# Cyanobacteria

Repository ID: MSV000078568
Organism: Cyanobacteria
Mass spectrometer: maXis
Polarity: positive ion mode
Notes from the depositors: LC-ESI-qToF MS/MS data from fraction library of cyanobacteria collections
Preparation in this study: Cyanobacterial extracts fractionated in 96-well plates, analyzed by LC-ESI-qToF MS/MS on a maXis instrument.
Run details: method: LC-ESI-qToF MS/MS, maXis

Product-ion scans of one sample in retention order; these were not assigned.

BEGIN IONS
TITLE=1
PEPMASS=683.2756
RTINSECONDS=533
137.060 9
185.111 9
208.139 9
236.242 8
257.134 10
266.115 10
343.142 8
414.148 9
419.255 9
478.241 19
486.166 9
495.191 11
499.185 8
513.195 13
515.201 9
532.244 11
535.283 13
546.183 9
546.278 13
560.270 9
579.259 9
587.223 17
588.225 11
597.252 12
600.086 8
605.238 33
606.253 17
607.245 15
621.278 11
647.264 14
665.256 20
666.254 10
679.185 9
680.368 10
681.312 12
683.271 100
END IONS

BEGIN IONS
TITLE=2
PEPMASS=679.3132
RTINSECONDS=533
160.971 23
327.256 24
336.925 20
340.225 31
348.118 25
381.201 21
408.807 20
434.251 29
435.246 25
477.269 23
478.234 57
479.200 35
485.189 51
486.204 28
502.203 24
517.277 27
533.239 21
547.234 39
562.270 30
563.228 22
579.266 44
587.225 37
603.257 23
604.269 22
605.234 76
606.255 22
609.223 27
620.282 20
621.266 20
639.293 21
647.253 60
648.247 31
648.299 27
665.264 100
676.813 23
679.312 50
END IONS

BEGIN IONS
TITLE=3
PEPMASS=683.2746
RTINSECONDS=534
434.249 12
435.246 9
464.214 7
473.193 8
478.229 13
479.241 7
507.271 8
514.190 6
517.220 13
533.219 7
533.252 7
535.268 7
559.203 7
561.231 9
562.291 7
578.251 8
579.255 10
581.276 7
587.228 9
588.236 9
589.251 14
590.248 9
603.257 10
605.242 35
606.248 11
607.240 6
622.294 9
647.247 14
648.247 7
663.277 10
665.258 20
666.262 10
667.273 7
681.235 6
681.291 43
683.270 100
END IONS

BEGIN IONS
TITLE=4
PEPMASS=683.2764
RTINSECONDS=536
435.226 15
438.198 13
478.185 13
478.223 12
479.207 24
480.211 12
504.256 12
506.214 16
517.221 29
518.222 18
532.245 13
536.274 21
551.269 16
561.242 17
563.213 14
563.268 30
564.273 22
577.233 14
578.247 18
580.264 12
589.245 25
590.237 15
591.255 13
605.238 19
606.248 31
607.248 15
621.271 21
645.257 13
647.251 13
663.278 35
664.279 22
665.256 22
666.264 12
681.290 100
681.381 17
683.277 94
END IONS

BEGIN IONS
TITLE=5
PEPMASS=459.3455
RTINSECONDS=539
125.056 6
135.119 5
175.146 5
189.093 7
202.053 5
233.157 8
254.911 6
271.978 6
295.207 6
301.231 6
305.934 5
306.219 5
315.196 8
337.813 6
357.264 5
365.261 6
371.169 5
371.246 5
374.793 7
384.269 9
393.220 7
395.370 6
403.350 15
425.352 5
425.800 7
426.009 5
426.348 7
439.156 5
441.355 7
445.373 9
456.285 6
457.230 7
457.264 11
457.307 14
457.337 23
459.343 100
END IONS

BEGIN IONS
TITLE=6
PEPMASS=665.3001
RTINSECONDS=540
121.101 5
125.096 5
133.150 5
200.946 5
224.973 4
226.948 7
240.162 6
241.106 4
272.074 4
320.875 10
325.275 5
336.856 5
349.107 6
362.927 9
379.253 5
410.829 4
426.141 5
478.783 6
484.185 5
486.131 5
500.209 6
506.777 5
517.229 5
527.200 7
528.214 5
546.264 4
563.279 6
573.246 20
574.247 6
576.272 6
589.331 5
590.235 5
601.244 10
647.282 19
651.293 8
665.296 100
END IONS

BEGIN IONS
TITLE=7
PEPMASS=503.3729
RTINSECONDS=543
122.089 7
163.153 6
184.886 7
196.915 5
227.142 7
230.176 6
241.150 5
260.930 6
262.156 9
275.270 5
288.918 6
309.155 6
320.857 5
326.087 6
336.206 7
359.204 8
402.218 5
423.332 6
445.140 5
456.205 6
469.849 7
485.364 5
486.386 7
486.460 5
494.084 7
500.430 6
500.951 7
501.303 7
501.342 6
501.408 9
503.368 100
END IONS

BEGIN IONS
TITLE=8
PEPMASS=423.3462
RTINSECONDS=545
119.086 9
154.105 11
159.116 10
167.083 8
171.118 12
172.117 9
214.203 9
231.994 10
279.018 13
281.229 8
288.922 6
309.218 8
314.067 8
323.171 7
323.701 7
378.858 10
380.840 11
407.364 7
409.338 8
420.253 11
421.224 6
421.282 8
423.340 100
END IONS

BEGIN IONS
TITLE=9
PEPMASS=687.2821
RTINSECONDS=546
202.132 12
209.113 12
226.983 12
248.163 10
263.121 9
268.980 14
270.975 13
288.922 11
311.223 10
320.159 10
330.236 11
332.302 16
346.123 9
359.094 10
360.812 10
382.296 11
393.220 10
409.125 11
412.080 11
450.871 9
522.588 10
560.868 9
576.864 10
593.362 10
613.232 9
638.173 9
647.250 10
649.407 12
668.279 10
674.266 10
682.326 10
683.434 31
684.439 28
685.272 16
685.444 25
687.278 100
END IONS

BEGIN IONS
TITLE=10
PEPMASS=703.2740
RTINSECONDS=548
144.055 7
156.077 8
158.960 9
166.215 8
169.068 8
192.936 7
216.027 10
226.952 21
331.007 8
353.209 7
362.924 9
375.082 9
384.215 9
423.102 9
427.092 8
430.953 9
498.913 8
516.200 8
540.460 8
547.228 8
569.223 10
588.225 10
597.223 8
603.748 7
606.098 8
612.237 10
613.223 8
615.255 18
616.259 23
616.324 8
617.269 11
628.297 8
634.850 8
643.272 13
700.338 9
703.270 100
END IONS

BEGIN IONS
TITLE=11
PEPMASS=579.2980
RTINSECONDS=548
201.014 79
203.178 51
214.162 87
225.986 65
226.950 71
242.037 55
297.155 68
335.243 64
365.128 55
399.747 64
405.125 57
425.258 52
433.253 52
434.260 72
436.262 63
449.211 59
449.248 56
451.228 61
464.219 63
475.253 52
494.371 52
503.368 100
504.357 92
513.168 97
522.238 52
524.273 55
536.174 60
545.250 51
551.255 73
552.258 60
560.251 57
561.277 97
576.465 55
576.898 63
577.277 69
577.352 60
END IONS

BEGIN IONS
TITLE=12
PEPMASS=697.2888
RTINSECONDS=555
163.115 5
220.934 5
226.947 8
241.091 4
265.956 5
287.027 4
295.323 5
310.164 5
385.235 10
386.235 5
391.226 5
424.898 10
435.215 4
463.209 5
492.935 5
505.192 5
533.239 7
548.243 4
552.259 5
559.244 5
579.253 8
588.228 7
605.241 12
606.234 8
614.839 5
635.287 6
651.242 4
665.274 6
679.270 20
680.277 10
693.472 9
694.331 5
694.410 5
695.284 6
695.338 6
697.285 100
END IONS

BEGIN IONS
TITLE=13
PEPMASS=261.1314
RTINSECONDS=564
147.903 3
172.044 4
176.796 3
178.986 4
182.954 3
202.034 4
204.087 4
204.978 3
208.144 5
218.119 4
219.093 4
219.995 4
221.974 3
223.049 5
228.137 5
258.276 4
259.035 4
259.080 3
259.112 6
259.137 4
259.284 4
261.131 100
END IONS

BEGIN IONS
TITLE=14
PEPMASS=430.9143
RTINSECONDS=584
125.134 7
158.965 18
159.123 10
162.965 7
163.143 8
163.970 7
223.254 9
226.951 100
227.017 7
227.958 19
234.895 7
243.944 8
252.873 7
258.250 7
279.980 7
293.094 10
311.293 12
315.151 6
318.864 8
320.871 8
334.992 7
359.148 9
360.197 10
362.194 7
362.923 8
371.165 7
388.220 6
391.179 7
409.219 7
412.364 8
415.234 7
428.231 9
429.166 13
429.207 9
429.327 11
429.383 7
END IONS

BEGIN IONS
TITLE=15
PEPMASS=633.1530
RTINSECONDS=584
90.976 29
158.966 13
226.954 44
233.017 12
290.924 13
296.902 12
339.150 14
342.674 13
343.220 15
354.040 12
407.219 14
421.242 13
423.270 16
430.915 19
458.236 17
459.208 18
459.242 13
495.271 14
498.907 14
503.241 15
514.250 23
531.258 17
535.263 13
546.253 13
549.292 13
559.270 100
560.266 13
578.289 23
587.005 13
587.277 26
593.368 17
599.361 15
599.409 13
605.277 22
619.288 31
633.154 36
END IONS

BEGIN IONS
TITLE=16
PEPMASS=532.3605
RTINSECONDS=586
118.096 3
133.084 3
149.062 3
177.111 4
224.090 3
236.056 4
254.148 4
320.173 3
336.250 3
364.930 3
395.224 4
402.302 5
453.167 3
458.393 3
465.217 10
466.208 4
467.219 5
470.376 3
481.238 3
483.786 3
495.421 3
513.448 3
515.786 4
521.361 6
521.853 3
522.869 3
528.584 3
529.322 6
529.411 3
529.876 6
530.297 5
530.369 4
530.531 6
532.359 100
END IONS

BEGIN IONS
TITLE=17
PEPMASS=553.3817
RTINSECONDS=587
173.152 9
282.299 6
341.290 9
380.782 8
398.884 6
416.780 10
420.853 7
455.305 7
467.191 6
487.378 7
488.121 7
492.550 9
531.333 6
534.439 9
536.013 10
536.308 7
542.391 7
543.374 7
550.416 7
550.626 9
551.355 26
551.644 7
553.382 100
END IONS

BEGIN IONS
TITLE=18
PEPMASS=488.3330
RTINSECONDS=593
133.089 5
161.103 6
167.988 5
177.084 6
216.924 5
218.917 6
232.128 8
245.125 6
263.121 7
265.191 7
283.966 11
286.946 5
349.275 7
351.198 6
351.252 7
352.215 7
358.172 6
360.696 8
368.097 7
371.837 5
373.204 5
378.814 10
420.888 10
424.889 5
447.171 6
449.269 6
449.358 5
477.329 6
477.843 6
485.286 17
485.353 17
485.796 20
486.282 6
486.755 6
486.794 5
488.332 100
END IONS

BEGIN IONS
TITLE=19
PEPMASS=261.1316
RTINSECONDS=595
129.986 3
136.958 3
154.968 3
171.121 3
178.994 3
180.946 2
184.024 3
189.080 3
215.145 3
231.140 3
239.139 3
244.870 3
254.299 4
255.233 4
257.089 3
258.276 2
258.874 4
259.027 3
259.087 3
259.130 2
259.166 3
259.194 3
259.281 6
261.130 100
END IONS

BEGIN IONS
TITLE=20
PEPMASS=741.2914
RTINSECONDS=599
226.948 17
252.993 7
265.956 8
393.094 7
406.837 8
411.806 6
465.134 6
480.047 7
518.226 6
521.207 6
536.226 7
538.214 6
540.178 6
557.184 7
599.265 12
600.263 11
601.278 6
621.242 25
622.255 16
623.265 6
624.224 6
627.260 9
628.277 8
629.261 11
641.255 6
647.378 7
649.248 12
649.334 6
673.296 100
674.299 20
674.401 7
675.288 8
676.279 11
695.279 17
696.281 12
739.507 9
END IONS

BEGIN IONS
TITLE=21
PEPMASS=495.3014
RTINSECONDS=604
90.980 1
135.953 1
137.055 1
156.986 1
158.963 2
171.108 1
173.121 1
226.952 13
226.984 1
268.289 1
286.322 1
288.945 1
301.142 1
325.135 1
326.173 1
347.729 1
356.080 1
358.778 1
362.917 1
379.269 1
379.808 1
395.726 1
413.269 1
425.271 1
432.082 1
453.786 1
454.231 1
460.809 1
463.294 1
471.790 1
488.835 1
492.302 1
492.805 1
493.316 1
493.509 1
495.300 100
END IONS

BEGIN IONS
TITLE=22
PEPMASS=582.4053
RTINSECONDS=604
117.086 8
133.086 8
226.953 23
227.956 8
243.092 7
243.933 11
244.054 7
245.013 8
269.323 13
310.154 9
313.277 8
314.176 11
326.889 8
334.937 8
336.166 8
346.787 8
378.896 9
445.867 7
447.905 9
545.301 9
553.367 7
578.281 7
579.350 7
580.420 9
582.405 100
END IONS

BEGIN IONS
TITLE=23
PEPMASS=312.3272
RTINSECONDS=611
89.923 6
116.109 8
130.123 7
139.003 8
143.817 6
144.139 6
150.028 8
184.900 8
214.165 5
271.267 7
274.875 5
310.227 5
312.326 100
END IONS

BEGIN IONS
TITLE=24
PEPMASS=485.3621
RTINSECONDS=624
114.008 2
148.055 4
149.133 3
172.109 3
213.086 3
219.900 3
226.954 3
238.103 3
291.705 3
311.353 3
319.220 3
352.903 3
420.066 3
441.290 5
481.548 3
482.265 2
483.270 2
483.402 2
483.542 3
485.361 100
END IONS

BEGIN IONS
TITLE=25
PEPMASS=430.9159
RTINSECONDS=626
76.016 2
112.124 2
135.077 3
158.963 16
163.148 3
175.114 2
184.124 3
184.881 3
216.118 3
221.136 3
226.952 100
227.954 8
228.950 5
240.899 3
269.235 3
294.937 4
295.077 3
309.190 2
320.860 2
353.269 2
362.918 2
364.345 3
388.353 2
393.350 4
395.220 3
411.353 4
415.260 3
416.259 2
428.220 5
428.709 3
429.174 5
429.224 5
429.266 4
429.318 12
429.371 53
END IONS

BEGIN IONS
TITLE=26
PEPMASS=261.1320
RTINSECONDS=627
165.085 6
180.943 6
193.047 8
224.087 6
259.116 11
259.162 6
261.129 100
END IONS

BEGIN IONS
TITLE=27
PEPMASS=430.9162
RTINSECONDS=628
158.966 33
166.089 8
188.888 8
223.849 8
226.950 100
227.956 10
294.937 18
296.861 7
311.136 9
311.290 5
325.757 10
384.012 9
428.280 21
429.166 12
429.257 7
429.314 7
429.374 9
END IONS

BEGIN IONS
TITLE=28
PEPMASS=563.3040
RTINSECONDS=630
158.965 5
194.124 2
226.952 21
251.056 2
256.956 2
282.329 2
288.928 2
294.939 4
297.176 2
345.946 2
362.924 16
362.969 2
424.897 2
425.144 2
430.909 7
433.203 4
435.254 2
436.255 2
447.223 6
461.230 5
462.237 3
493.010 2
498.901 3
510.548 2
532.853 3
533.251 2
535.266 4
535.298 5
536.260 2
560.393 2
561.248 2
561.291 2
561.337 3
561.391 6
561.500 2
563.300 100
END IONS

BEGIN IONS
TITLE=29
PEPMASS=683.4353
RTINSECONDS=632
90.975 27
158.962 39
226.950 70
253.877 22
262.879 22
271.821 22
297.272 21
378.211 22
400.938 27
453.336 24
461.231 22
465.222 24
479.244 22
483.209 31
503.249 44
509.197 56
510.215 22
527.197 40
541.217 69
542.231 67
546.166 21
559.274 37
567.202 25
595.253 24
598.255 23
600.267 22
612.283 21
613.329 21
617.469 22
642.283 77
643.280 98
652.471 30
655.474 21
679.437 21
681.327 56
683.427 100
END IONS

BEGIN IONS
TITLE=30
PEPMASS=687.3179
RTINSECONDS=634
158.964 1
226.952 5
243.184 1
265.961 1
269.251 1
277.179 1
336.205 1
379.912 1
468.797 1
498.902 1
508.189 1
509.193 2
510.203 1
511.211 2
527.202 6
528.205 4
529.210 1
541.216 2
542.225 5
543.225 3
559.266 1
599.257 2
600.263 1
611.245 2
613.283 2
641.272 7
642.282 4
643.288 4
644.286 3
645.398 1
683.431 3
684.430 4
685.395 1
685.432 3
685.512 2
687.313 100
END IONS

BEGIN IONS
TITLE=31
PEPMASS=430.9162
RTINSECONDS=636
61.063 3
67.037 2
103.075 3
150.099 2
158.963 12
171.976 2
184.889 3
187.117 2
196.940 2
226.951 100
227.951 4
228.903 2
228.955 4
237.937 2
268.964 2
287.154 3
293.090 2
296.943 2
312.303 2
318.878 2
320.865 3
362.928 6
367.108 2
392.005 3
397.252 2
406.371 3
427.242 2
427.307 3
428.227 4
428.278 6
428.730 3
429.206 2
429.263 3
429.317 11
429.403 2
END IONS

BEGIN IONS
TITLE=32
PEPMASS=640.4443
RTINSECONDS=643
173.087 6
226.953 17
299.193 6
304.164 6
309.890 6
310.314 6
311.302 7
336.941 9
400.945 7
430.901 9
465.362 6
471.032 6
472.891 7
503.918 6
506.324 8
508.122 7
569.314 16
570.331 7
571.323 6
574.348 6
576.312 6
576.410 6
578.864 6
608.353 6
611.874 7
620.284 8
637.299 13
637.965 6
638.308 16
638.376 8
638.438 7
638.474 6
638.604 13
640.440 100
END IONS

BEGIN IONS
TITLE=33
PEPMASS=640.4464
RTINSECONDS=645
111.112 9
214.153 9
226.951 9
227.974 10
230.934 11
235.130 9
242.930 12
243.162 10
277.205 9
283.264 20
284.829 11
311.258 10
361.232 9
371.207 10
381.298 9
384.257 10
401.946 11
424.884 9
430.916 11
443.361 10
448.830 9
506.334 9
506.391 10
507.137 10
522.365 9
590.094 10
596.284 9
625.711 9
632.529 10
633.481 12
637.394 10
637.444 14
638.369 10
638.453 13
638.664 15
640.441 100
END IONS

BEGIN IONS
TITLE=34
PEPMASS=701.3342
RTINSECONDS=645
129.993 9
158.962 27
159.963 9
226.950 57
227.953 9
242.933 10
362.922 36
401.934 8
405.180 9
430.912 38
431.908 13
467.212 9
483.208 10
498.894 28
510.197 9
521.192 10
527.884 9
541.213 23
543.242 11
556.234 9
565.118 8
566.884 11
580.215 8
586.242 9
597.300 10
600.272 8
602.291 9
611.269 15
655.285 13
656.303 14
657.298 23
658.302 14
697.428 9
698.497 9
699.508 9
701.333 100
END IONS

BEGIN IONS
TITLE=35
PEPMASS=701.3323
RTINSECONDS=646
158.963 24
226.872 7
226.952 100
228.961 7
238.994 6
271.162 6
320.861 11
329.170 8
362.934 10
364.170 7
406.921 6
430.913 31
431.927 13
483.233 9
498.198 7
498.893 15
509.196 12
510.208 10
513.177 6
541.213 11
556.238 9
558.250 6
559.267 7
563.515 6
566.884 15
582.812 8
599.274 9
601.267 6
655.280 10
656.280 10
657.296 16
658.294 7
669.407 6
698.977 7
698.992 6
701.326 59
END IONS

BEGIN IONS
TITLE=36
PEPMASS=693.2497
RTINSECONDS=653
146.997 12
158.962 20
164.914 11
216.933 11
226.947 31
263.126 9
294.944 13
309.285 10
311.294 16
420.784 10
424.795 10
443.187 11
503.237 15
510.157 9
519.242 10
549.276 15
550.281 12
559.245 9
576.272 12
593.277 24
594.287 23
598.253 11
617.303 16
623.474 12
633.212 24
634.215 12
635.220 9
635.295 15
646.827 9
657.276 14
661.215 13
669.110 10
675.237 18
689.412 17
691.455 15
693.244 100
END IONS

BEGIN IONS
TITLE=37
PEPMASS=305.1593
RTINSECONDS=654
113.061 6
158.975 6
209.871 7
246.814 6
263.127 6
303.104 6
303.137 11
305.157 100
END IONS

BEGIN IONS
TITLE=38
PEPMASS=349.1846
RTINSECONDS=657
145.958 2
177.156 3
209.035 3
235.136 3
244.851 3
254.035 3
265.956 3
281.907 3
284.822 3
289.144 2
294.192 3
300.776 3
303.242 3
310.956 4
346.994 3
347.126 5
347.169 14
347.251 2
349.184 100
END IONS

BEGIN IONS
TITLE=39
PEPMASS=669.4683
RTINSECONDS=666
115.132 5
157.101 4
158.966 7
173.071 4
185.135 5
226.950 20
227.959 4
235.127 8
265.960 4
281.166 4
283.253 4
294.940 4
295.108 4
309.280 4
311.292 7
325.117 4
362.934 6
365.193 6
371.161 5
405.305 4
417.272 5
430.910 7
432.910 5
437.194 4
441.297 5
464.893 4
498.820 4
534.876 4
566.887 4
576.693 4
628.258 4
635.909 4
666.990 4
667.406 12
667.656 8
669.465 100
END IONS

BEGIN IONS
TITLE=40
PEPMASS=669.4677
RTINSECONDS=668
122.098 4
141.987 4
158.961 7
167.112 5
173.155 5
174.017 4
209.044 4
219.814 5
226.951 18
265.967 5
283.268 4
287.320 4
294.947 4
309.274 4
359.223 4
362.857 4
362.926 11
363.058 4
364.934 4
393.161 4
400.810 7
430.917 5
441.295 4
498.923 5
502.926 5
605.833 4
640.458 4
661.480 4
666.487 7
666.613 4
666.968 7
667.009 5
667.402 12
667.475 7
667.548 8
669.462 100
END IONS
